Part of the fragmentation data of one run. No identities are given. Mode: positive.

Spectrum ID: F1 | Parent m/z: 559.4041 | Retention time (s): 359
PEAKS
• [521.3462, 5]
• [294.2122, 4]
• [293.2074, 23]
• [292.1948, 12]
• [291.1919, 100]
• [271.2238, 4]
• [125.0969, 6]

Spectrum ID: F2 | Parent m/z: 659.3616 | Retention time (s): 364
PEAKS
• [413.2660, 8]
• [386.2315, 8]
• [367.1340, 13]
• [366.1342, 36]
• [365.1341, 100]
• [315.1810, 8]
• [312.1968, 8]
• [241.0679, 9]
• [177.9925, 8]
• [105.0342, 14]

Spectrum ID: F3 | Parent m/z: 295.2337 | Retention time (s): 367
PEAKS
• [278.2182, 38]
• [277.2139, 100]
• [259.2021, 16]
• [257.2463, 15]
• [231.2106, 18]
• [193.1186, 14]
• [161.1324, 17]
• [152.1114, 13]
• [151.1097, 34]
• [121.1022, 17]

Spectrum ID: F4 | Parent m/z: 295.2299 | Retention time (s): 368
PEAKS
• [278.2175, 35]
• [277.2135, 100]
• [259.2053, 14]
• [249.2172, 13]
• [241.1953, 13]
• [231.2085, 20]
• [189.1276, 12]
• [151.1104, 41]
• [147.1149, 12]
• [109.0620, 16]

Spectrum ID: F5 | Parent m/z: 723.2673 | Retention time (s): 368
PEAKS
• [457.1885, 5]
• [384.1119, 5]
• [383.1083, 30]
• [382.1122, 53]
• [381.1087, 100]
• [379.2392, 11]
• [366.1413, 6]
• [365.1307, 13]
• [229.0560, 5]
• [105.0342, 6]

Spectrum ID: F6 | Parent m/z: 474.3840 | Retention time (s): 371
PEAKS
• [474.3778, 100]
• [456.3686, 10]
• [411.1691, 6]
• [273.2073, 3]
• [243.1601, 4]
• [237.1466, 3]
• [236.1458, 10]
• [209.1150, 3]
• [109.0981, 3]
• [91.0560, 3]

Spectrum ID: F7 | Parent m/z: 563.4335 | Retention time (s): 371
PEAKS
• [561.3332, 23]
• [511.3402, 15]
• [443.2802, 11]
• [371.2290, 18]
• [307.2192, 14]
• [297.2364, 14]
• [294.2093, 24]
• [293.2068, 100]
• [261.1001, 10]
• [118.0881, 10]

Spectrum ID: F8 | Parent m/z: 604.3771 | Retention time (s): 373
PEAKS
• [604.3687, 100]
• [507.2995, 11]
• [461.5264, 10]
• [336.1265, 21]
• [335.1243, 29]
• [317.2038, 11]
• [312.1581, 11]
• [307.2259, 14]
• [305.2113, 18]
• [154.0040, 10]

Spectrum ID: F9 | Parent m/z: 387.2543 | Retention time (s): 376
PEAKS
• [387.2490, 100]
• [385.3815, 24]
• [385.2331, 49]
• [329.3224, 8]
• [325.3263, 10]
• [324.3258, 43]
• [293.1681, 10]
• [236.2031, 10]
• [219.0662, 8]
• [182.0122, 9]

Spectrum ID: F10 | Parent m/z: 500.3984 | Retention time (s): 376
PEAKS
• [498.3545, 39]
• [483.3917, 50]
• [482.3763, 55]
• [327.1900, 39]
• [303.2305, 38]
• [236.1501, 100]
• [231.9931, 39]
• [191.1389, 36]
• [173.1297, 36]
• [105.0668, 39]

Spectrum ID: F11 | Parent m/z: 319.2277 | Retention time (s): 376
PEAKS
• [317.2057, 100]
• [275.1426, 26]
• [257.1385, 19]
• [205.1178, 21]
• [165.0946, 20]
• [142.0971, 18]
• [137.1265, 17]
• [119.0892, 25]
• [111.1142, 20]
• [97.1046, 20]

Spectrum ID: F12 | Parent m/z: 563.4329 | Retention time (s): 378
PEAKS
• [561.4814, 22]
• [561.3384, 48]
• [294.2087, 18]
• [293.2086, 100]
• [291.1929, 10]
• [288.1648, 12]
• [211.0860, 8]
• [189.0992, 9]
• [149.0209, 10]
• [135.1163, 12]

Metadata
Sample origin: Homo sapiens
MS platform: maXis
Material: skin swab
Data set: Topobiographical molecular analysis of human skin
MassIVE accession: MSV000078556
